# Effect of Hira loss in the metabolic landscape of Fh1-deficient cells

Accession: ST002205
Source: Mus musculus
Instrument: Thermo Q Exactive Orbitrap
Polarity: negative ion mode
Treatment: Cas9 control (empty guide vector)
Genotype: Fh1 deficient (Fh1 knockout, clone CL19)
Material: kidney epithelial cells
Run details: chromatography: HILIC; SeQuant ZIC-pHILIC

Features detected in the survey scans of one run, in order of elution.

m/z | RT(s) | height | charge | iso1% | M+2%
256.087 | 215 | 1.1e5 | - | - | -
161.063 | 215 | 7.5e4 | - | - | -
106.041 | 216 | 1.2e5 | - | - | -
134.047 | 216 | 7.0e4 | - | - | -
78.919 | 217 | 1.9e5 | - | - | -
257.078 | 217 | 1.1e5 | - | - | -
320.012 | 217 | 9.9e4 | - | - | -
184.109 | 217 | 7.1e4 | - | - | -
117.037 | 217 | 7.1e4 | - | - | -
156.964 | 218 | 8.5e5 | - | - | -
379.979 | 218 | 1.8e5 | - | - | -
158.959 | 218 | 8.3e4 | - | - | -
122.976 | 218 | 7.7e4 | - | - | -
166.062 | 219 | 8.0e4 | - | - | -
510.247 | 219 | 7.4e4 | - | - | -
268.947 | 220 | 3.0e5 | - | - | -
166.047 | 220 | 8.3e4 | - | - | -
346.924 | 220 | 8.0e4 | - | - | -
328.046 | 220 | 6.8e4 | - | - | -
156.989 | 222 | 1.9e5 | - | - | -
125.900 | 222 | 1.1e5 | - | - | -
219.187 | 222 | 8.7e4 | - | - | -
186.077 | 222 | 7.8e4 | - | - | -
235.040 | 223 | 1.1e5 | - | - | -
226.084 | 225 | 1.0e5 | - | - | -
251.033 | 226 | 1.1e5 | - | - | -
125.900 | 226 | 8.9e4 | - | - | -
219.165 | 226 | 8.3e4 | - | - | -
137.025 | 227 | 1.0e5 | - | - | -
484.165 | 227 | 9.0e4 | - | - | -
199.134 | 227 | 8.8e4 | - | - | -
237.092 | 227 | 8.0e4 | - | - | -
273.077 | 229 | 7.0e5 | 1 | 8 | -
356.172 | 229 | 9.6e4 | - | - | -
152.003 | 229 | 6.9e4 | - | - | -
300.121 | 230 | 7.8e4 | - | - | -
235.954 | 231 | 9.6e5 | - | - | -
247.094 | 232 | 1.3e5 | - | - | -
236.954 | 232 | 1.1e5 | - | - | -
391.152 | 232 | 6.7e4 | - | - | -
444.200 | 233 | 6.8e5 | 1 | 22 | -
313.932 | 233 | 4.1e5 | - | - | -
129.033 | 233 | 2.8e5 | - | - | -
530.181 | 233 | 7.3e4 | - | - | -
128.030 | 234 | 5.4e5 | - | - | -
213.013 | 234 | 4.2e5 | - | - | -
191.031 | 234 | 1.9e5 | - | - | -
449.179 | 234 | 1.7e5 | 1 | 35 | -
222.765 | 234 | 1.2e5 | - | - | -
237.951 | 234 | 8.4e4 | - | - | -
314.931 | 234 | 8.2e4 | - | - | -
358.131 | 234 | 6.6e4 | - | - | -
280.079 | 236 | 6.4e5 | 1 | 9 | -
125.900 | 236 | 1.3e5 | - | - | -
130.051 | 236 | 1.1e5 | - | - | -
465.189 | 236 | 7.7e4 | - | - | -
329.125 | 236 | 7.7e4 | - | - | -
105.019 | 236 | 7.0e4 | - | - | -
550.213 | 237 | 2.3e5 | - | - | -
158.083 | 237 | 2.1e5 | - | - | -
82.030 | 237 | 1.4e5 | - | - | -
344.151 | 237 | 8.8e4 | - | - | -
128.072 | 238 | 1.9e5 | - | - | -
317.080 | 238 | 1.7e5 | - | - | -
128.018 | 238 | 1.2e5 | - | - | -
79.956 | 238 | 1.0e5 | - | - | -
128.076 | 238 | 9.8e4 | - | - | -
131.085 | 239 | 1.6e5 | - | - | -
327.998 | 239 | 1.3e5 | - | - | -
430.085 | 239 | 1.0e5 | - | - | -
185.093 | 239 | 1.0e5 | - | - | -
132.868 | 239 | 9.1e4 | - | - | -
641.173 | 239 | 8.1e4 | - | - | -
150.017 | 240 | 4.4e5 | - | - | -
303.998 | 240 | 2.7e5 | - | - | -
297.010 | 240 | 2.1e5 | - | - | -
299.008 | 240 | 1.8e5 | - | - | -
510.247 | 240 | 1.8e5 | - | - | -
357.098 | 240 | 1.4e5 | - | - | -
701.237 | 240 | 1.0e5 | - | - | -
133.052 | 240 | 8.6e4 | - | - | -
129.033 | 241 | 7.5e5 | 1 | 5 | -
265.149 | 241 | 4.8e5 | 1 | 17 | -
379.979 | 241 | 3.1e5 | - | - | -
490.149 | 241 | 2.7e5 | - | - | -
80.917 | 241 | 2.5e5 | - | - | -
221.150 | 241 | 1.0e5 | - | - | -
343.139 | 241 | 8.9e4 | - | - | -
317.140 | 241 | 8.8e4 | - | - | -
215.838 | 241 | 8.0e4 | - | - | -
279.060 | 243 | 9.7e5 | 1 | 11 | -
73.029 | 243 | 4.5e5 | - | - | -
227.961 | 243 | 3.1e5 | - | - | -
239.112 | 243 | 2.1e5 | - | - | -
154.051 | 243 | 9.8e4 | - | - | -
361.968 | 243 | 9.7e4 | - | - | -
199.073 | 243 | 8.2e4 | - | - | -
126.905 | 244 | 6.2e5 | - | - | -
391.049 | 244 | 1.4e5 | - | - | -
317.125 | 244 | 9.5e4 | - | - | -
312.730 | 244 | 8.3e4 | - | - | -
155.010 | 245 | 9.5e5 | - | - | -
127.997 | 245 | 2.6e5 | - | - | -
314.728 | 245 | 1.2e5 | - | - | -
226.013 | 245 | 9.8e4 | - | - | -
111.020 | 246 | 8.2e5 | - | - | -
303.001 | 246 | 3.4e5 | - | - | -
166.045 | 246 | 7.6e4 | - | - | -
169.066 | 247 | 7.8e4 | - | - | -
422.219 | 247 | 7.1e4 | - | - | -
85.029 | 249 | 4.0e5 | - | - | -
140.987 | 249 | 3.6e5 | - | - | -
165.077 | 249 | 9.0e4 | - | - | -
168.059 | 249 | 7.8e4 | - | - | -
284.268 | 249 | 7.4e4 | - | - | -
189.088 | 251 | 1.6e5 | - | - | -
79.956 | 251 | 9.4e4 | - | - | -
94.038 | 251 | 9.2e4 | - | - | -
120.046 | 251 | 6.6e4 | - | - | -
106.041 | 252 | 1.4e5 | - | - | -
166.047 | 252 | 7.9e4 | - | - | -
208.029 | 253 | 9.3e5 | 1 | 8 | 6
167.054 | 253 | 8.0e4 | - | - | -
253.051 | 254 | 2.0e5 | - | - | -
130.082 | 254 | 1.5e5 | - | - | -
174.041 | 254 | 9.1e4 | - | - | -
96.978 | 255 | 1.3e5 | - | - | -
139.051 | 255 | 1.1e5 | - | - | -
116.072 | 256 | 4.0e5 | - | - | -
178.072 | 256 | 2.3e5 | - | - | -
224.791 | 256 | 1.5e5 | - | - | -
195.045 | 256 | 1.4e5 | - | - | -
341.176 | 256 | 1.1e5 | - | - | -
93.001 | 256 | 7.7e4 | - | - | -
202.073 | 256 | 6.6e4 | - | - | -
381.204 | 258 | 5.3e5 | - | - | -
269.104 | 258 | 3.0e5 | - | - | -
126.020 | 258 | 2.2e5 | - | - | -
222.792 | 258 | 2.2e5 | - | - | -
130.092 | 258 | 2.1e5 | - | - | -
325.157 | 258 | 1.6e5 | - | - | -
130.094 | 258 | 1.1e5 | - | - | -
262.145 | 258 | 1.0e5 | - | - | -
261.114 | 258 | 9.6e4 | - | - | -
132.868 | 258 | 9.6e4 | - | - | -
304.053 | 259 | 5.0e5 | - | - | -
144.030 | 259 | 3.4e5 | - | - | -
130.093 | 259 | 3.2e5 | - | - | -
194.119 | 259 | 1.4e5 | - | - | -
176.844 | 259 | 8.4e4 | - | - | -
326.125 | 259 | 8.0e4 | - | - | -
102.038 | 259 | 7.6e4 | - | - | -
470.010 | 259 | 7.4e4 | - | - | -
314.141 | 259 | 7.4e4 | - | - | -
71.014 | 260 | 3.6e5 | - | - | -
74.025 | 260 | 3.3e5 | - | - | -
130.082 | 260 | 2.8e5 | - | - | -
328.156 | 260 | 2.5e5 | - | - | -
342.135 | 260 | 2.5e5 | - | - | -
220.793 | 260 | 1.7e5 | - | - | -
317.140 | 260 | 1.1e5 | - | - | -
219.187 | 260 | 9.6e4 | - | - | -
418.188 | 260 | 8.4e4 | - | - | -
185.057 | 260 | 7.8e4 | - | - | -
387.187 | 260 | 7.3e4 | - | - | -
321.012 | 260 | 7.0e4 | - | - | -
241.072 | 261 | 3.7e5 | 1 | 10 | -
239.093 | 261 | 2.4e5 | - | - | -
227.093 | 261 | 2.2e5 | - | - | -
254.104 | 261 | 1.6e5 | - | - | -
132.092 | 261 | 1.6e5 | - | - | -
189.132 | 261 | 1.1e5 | - | - | -
275.093 | 261 | 9.8e4 | - | - | -
190.016 | 261 | 9.3e4 | - | - | -
361.039 | 261 | 8.0e4 | - | - | -
80.012 | 261 | 7.0e4 | - | - | -
116.035 | 262 | 6.4e5 | - | - | -
211.062 | 262 | 1.7e5 | - | - | -
264.161 | 262 | 7.3e4 | - | - | -
169.124 | 262 | 7.1e4 | - | - | -
283.083 | 262 | 6.6e4 | - | - | -
129.092 | 263 | 9.6e5 | 1 | 11 | -
138.020 | 263 | 8.7e5 | 1 | 8 | -
225.077 | 263 | 2.2e5 | - | - | -
125.900 | 263 | 1.4e5 | - | - | -
121.030 | 265 | 9.1e5 | - | - | -
104.035 | 265 | 1.7e5 | - | - | -
125.901 | 265 | 1.3e5 | - | - | -
97.030 | 265 | 9.6e4 | - | - | -
199.134 | 265 | 8.3e4 | - | - | -
320.012 | 266 | 6.2e5 | - | - | -
250.037 | 266 | 1.5e5 | - | - | -
397.989 | 266 | 9.7e4 | - | - | -
267.074 | 266 | 8.3e4 | - | - | -
167.054 | 267 | 1.1e5 | - | - | -
176.003 | 267 | 8.3e4 | - | - | -
148.050 | 268 | 1.2e5 | - | - | -
122.976 | 268 | 1.0e5 | - | - | -
110.072 | 268 | 1.0e5 | - | - | -
127.051 | 268 | 8.3e4 | - | - | -
148.037 | 270 | 8.2e4 | - | - | -
166.048 | 270 | 8.0e4 | - | - | -
173.082 | 272 | 7.8e4 | - | - | -
189.041 | 273 | 9.6e5 | 1 | 9 | -
184.062 | 273 | 5.5e5 | - | - | -
194.906 | 273 | 4.4e5 | - | - | -
178.816 | 273 | 1.8e5 | - | - | -
137.025 | 273 | 1.7e5 | - | - | -
141.003 | 273 | 1.4e5 | - | - | -
192.034 | 274 | 8.7e5 | - | - | -
203.068 | 274 | 7.0e5 | 1 | 7 | -
319.077 | 274 | 4.1e5 | - | - | -
366.000 | 274 | 2.8e5 | - | - | -
80.917 | 274 | 2.7e5 | - | - | -
359.133 | 274 | 2.6e5 | - | - | -
399.987 | 274 | 2.2e5 | 1 | 23 | -
312.973 | 274 | 1.6e5 | - | - | -
172.993 | 274 | 1.4e5 | - | - | -
219.099 | 274 | 1.1e5 | - | - | -
176.818 | 274 | 1.0e5 | - | - | -
282.994 | 274 | 8.3e4 | - | - | -
110.976 | 274 | 7.2e4 | - | - | -
244.094 | 274 | 6.9e4 | - | - | -
323.009 | 275 | 4.5e5 | 1 | 10 | -
324.006 | 275 | 3.7e5 | - | - | -
100.041 | 275 | 1.8e5 | - | - | -
266.064 | 275 | 1.3e5 | - | - | -
188.037 | 275 | 1.1e5 | - | - | -
337.088 | 275 | 1.0e5 | - | - | -
149.043 | 275 | 8.5e4 | - | - | -
445.203 | 275 | 7.8e4 | - | - | -
381.977 | 275 | 7.5e4 | - | - | -
195.906 | 275 | 6.9e4 | - | - | -
136.992 | 276 | 6.4e5 | - | - | -
272.884 | 276 | 8.0e4 | - | - | -
173.057 | 277 | 1.5e5 | - | - | -
155.002 | 277 | 1.1e5 | - | - | -
140.011 | 277 | 9.8e4 | - | - | -
530.256 | 277 | 9.6e4 | - | - | -
284.992 | 277 | 7.7e4 | - | - | -
115.921 | 277 | 7.4e4 | - | - | -
461.161 | 279 | 1.6e5 | 1 | 22 | -
411.091 | 279 | 1.5e5 | - | - | -
225.025 | 279 | 7.1e4 | - | - | -
121.051 | 281 | 3.0e5 | - | - | -
172.001 | 281 | 1.1e5 | - | - | -
80.965 | 282 | 3.2e5 | - | - | -
166.062 | 282 | 8.5e4 | - | - | -
116.929 | 283 | 2.1e5 | - | - | -
219.187 | 283 | 8.8e4 | - | - | -
83.025 | 284 | 7.5e4 | - | - | -
176.057 | 284 | 7.2e4 | - | - | -
225.056 | 287 | 1.2e5 | - | - | -
412.075 | 287 | 1.1e5 | - | - | -
256.094 | 288 | 1.2e5 | - | - | -
123.057 | 290 | 1.3e5 | - | - | -
115.004 | 291 | 8.3e5 | 1 | 6 | -
116.051 | 291 | 8.3e4 | - | - | -
225.065 | 293 | 1.9e5 | - | - | -
625.260 | 293 | 1.1e5 | - | - | -
377.049 | 294 | 6.3e5 | 1 | 18 | -
125.900 | 294 | 1.1e5 | - | - | -
392.127 | 294 | 9.8e4 | - | - | -
429.155 | 294 | 9.7e4 | - | - | -
121.041 | 294 | 8.6e4 | - | - | -
414.172 | 295 | 6.0e5 | 1 | 21 | -
166.061 | 296 | 7.8e4 | - | - | -
73.029 | 297 | 4.6e5 | - | - | -
219.165 | 297 | 8.9e4 | - | - | -
141.067 | 298 | 1.1e5 | - | - | -
167.054 | 298 | 8.9e4 | - | - | -
113.036 | 302 | 5.1e5 | - | - | -
330.992 | 302 | 2.6e5 | - | - | -
228.019 | 304 | 8.4e4 | - | - | -
253.087 | 307 | 4.9e5 | - | - | -
256.087 | 307 | 1.3e5 | - | - | -
354.000 | 310 | 1.8e5 | - | - | -
125.900 | 310 | 1.1e5 | - | - | -
170.046 | 310 | 7.0e4 | - | - | -
180.034 | 311 | 3.2e5 | - | - | -
219.186 | 311 | 9.0e4 | - | - | -
83.014 | 313 | 6.9e4 | - | - | -
233.078 | 315 | 1.5e5 | - | - | -
146.083 | 317 | 1.9e5 | - | - | -
167.054 | 318 | 9.8e4 | - | - | -
167.054 | 322 | 7.1e4 | - | - | -
215.024 | 324 | 3.8e5 | - | - | -
173.057 | 324 | 1.2e5 | - | - | -
283.078 | 324 | 1.0e5 | - | - | -
152.072 | 324 | 9.5e4 | - | - | -
243.063 | 325 | 5.3e5 | 1 | 10 | -
152.996 | 325 | 2.4e5 | - | - | -
116.067 | 327 | 7.2e4 | - | - | -
93.009 | 329 | 1.0e5 | - | - | -
167.054 | 329 | 8.2e4 | - | - | -
224.093 | 330 | 1.7e5 | - | - | -
79.956 | 332 | 1.1e5 | - | - | -
327.160 | 332 | 9.6e4 | - | - | -
196.098 | 332 | 7.4e4 | - | - | -
445.203 | 332 | 6.7e4 | - | - | -
206.047 | 334 | 3.2e5 | - | - | -
174.955 | 334 | 1.5e5 | - | - | -
116.075 | 334 | 1.4e5 | - | - | -
210.077 | 334 | 1.1e5 | - | - | -
382.208 | 334 | 9.9e4 | - | - | -
235.954 | 335 | 4.5e5 | - | - | -
290.038 | 335 | 3.1e5 | - | - | -
201.077 | 335 | 3.1e5 | - | - | -
313.932 | 335 | 2.0e5 | - | - | -
170.102 | 335 | 1.5e5 | - | - | -
296.074 | 335 | 1.3e5 | - | - | -
270.099 | 335 | 1.3e5 | - | - | -
210.932 | 335 | 1.1e5 | - | - | -
206.067 | 336 | 2.6e5 | - | - | -
386.183 | 336 | 2.3e5 | 1 | 25 | -
342.135 | 336 | 2.1e5 | 1 | 26 | -
208.935 | 336 | 1.8e5 | - | - | -
292.017 | 336 | 9.5e4 | - | - | -
231.088 | 336 | 8.6e4 | - | - | -
292.892 | 336 | 6.7e4 | - | - | -
173.958 | 337 | 2.3e5 | - | - | -
125.900 | 337 | 1.4e5 | - | - | -
260.130 | 337 | 1.0e5 | - | - | -
117.069 | 337 | 8.2e4 | - | - | -
143.046 | 337 | 7.5e4 | - | - | -
232.925 | 338 | 3.0e5 | - | - | -
298.088 | 338 | 1.9e5 | - | - | -
307.167 | 338 | 1.3e5 | - | - | -
632.258 | 338 | 7.0e4 | - | - | -
343.064 | 339 | 5.9e5 | 1 | 13 | 7
123.116 | 339 | 2.7e5 | - | - | -
175.073 | 339 | 1.4e5 | - | - | -
390.951 | 339 | 6.7e4 | - | - | -
125.900 | 341 | 1.1e5 | - | - | -
377.143 | 342 | 3.5e5 | 1 | 13 | -
355.099 | 342 | 1.7e5 | - | - | -
219.185 | 342 | 9.1e4 | - | - | -
126.020 | 343 | 1.1e5 | - | - | -
242.081 | 343 | 9.9e4 | - | - | -
171.078 | 344 | 1.4e5 | - | - | -
240.144 | 344 | 1.3e5 | - | - | -
154.948 | 345 | 4.3e5 | - | - | -
78.919 | 345 | 2.6e5 | - | - | -
118.051 | 346 | 2.7e5 | - | - | -
144.030 | 346 | 1.5e5 | - | - | -
76.970 | 348 | 2.2e5 | - | - | -
164.036 | 348 | 1.7e5 | - | - | -
167.054 | 349 | 9.1e4 | - | - | -
237.092 | 349 | 6.8e4 | - | - | -
290.030 | 351 | 6.6e4 | - | - | -
219.165 | 352 | 8.7e4 | - | - | -
177.058 | 353 | 6.8e4 | - | - | -
138.020 | 355 | 8.7e5 | - | - | -
130.088 | 355 | 8.4e5 | - | - | -
103.999 | 355 | 7.0e5 | - | - | -
187.061 | 355 | 3.5e5 | 1 | 10 | -
197.082 | 355 | 7.0e4 | - | - | -
421.170 | 355 | 6.8e4 | - | - | -
311.115 | 356 | 2.6e5 | 1 | 14 | -
255.035 | 356 | 1.6e5 | - | - | -
105.019 | 356 | 1.3e5 | - | - | -
214.057 | 356 | 9.2e4 | - | - | -
106.041 | 356 | 7.9e4 | - | - | -
362.150 | 356 | 7.8e4 | - | - | -
332.017 | 356 | 7.7e4 | - | - | -
80.917 | 357 | 4.6e5 | - | - | -
333.013 | 357 | 2.6e5 | - | - | -
321.167 | 357 | 1.5e5 | - | - | -
266.125 | 358 | 7.4e4 | - | - | -
216.100 | 359 | 9.9e4 | - | - | -
147.030 | 360 | 2.7e5 | - | - | -
232.986 | 364 | 3.4e5 | - | - | -
288.022 | 364 | 1.0e5 | - | - | -
230.988 | 365 | 3.4e5 | - | - | -
325.145 | 365 | 7.5e4 | - | - | -
200.024 | 366 | 9.6e4 | - | - | -
167.054 | 366 | 8.7e4 | - | - | -
270.739 | 367 | 2.2e5 | - | - | -
171.848 | 367 | 1.7e5 | - | - | -
187.098 | 367 | 8.5e4 | - | - | -
219.187 | 369 | 8.9e4 | - | - | -
140.920 | 370 | 6.2e5 | - | - | -
461.131 | 370 | 2.8e5 | - | - | -
266.741 | 371 | 6.0e5 | - | - | -
463.128 | 371 | 2.9e5 | 1 | 23 | -
222.765 | 372 | 4.1e5 | - | - | -
142.917 | 373 | 8.6e5 | - | - | -
167.852 | 373 | 3.5e5 | - | - | -
166.047 | 373 | 8.4e4 | - | - | -
80.914 | 373 | 7.5e4 | - | - | -
140.920 | 374 | 8.3e5 | - | - | -
332.860 | 374 | 6.2e5 | 1 | 16 | -
268.740 | 374 | 5.5e5 | - | - | -
169.850 | 374 | 5.2e5 | - | - | -
304.681 | 374 | 3.3e5 | - | - | -
264.743 | 374 | 2.3e5 | - | - | -
373.103 | 374 | 9.2e4 | - | - | -
167.054 | 374 | 9.0e4 | - | - | -
312.852 | 374 | 7.6e4 | - | - | -
330.862 | 376 | 5.9e5 | - | - | -
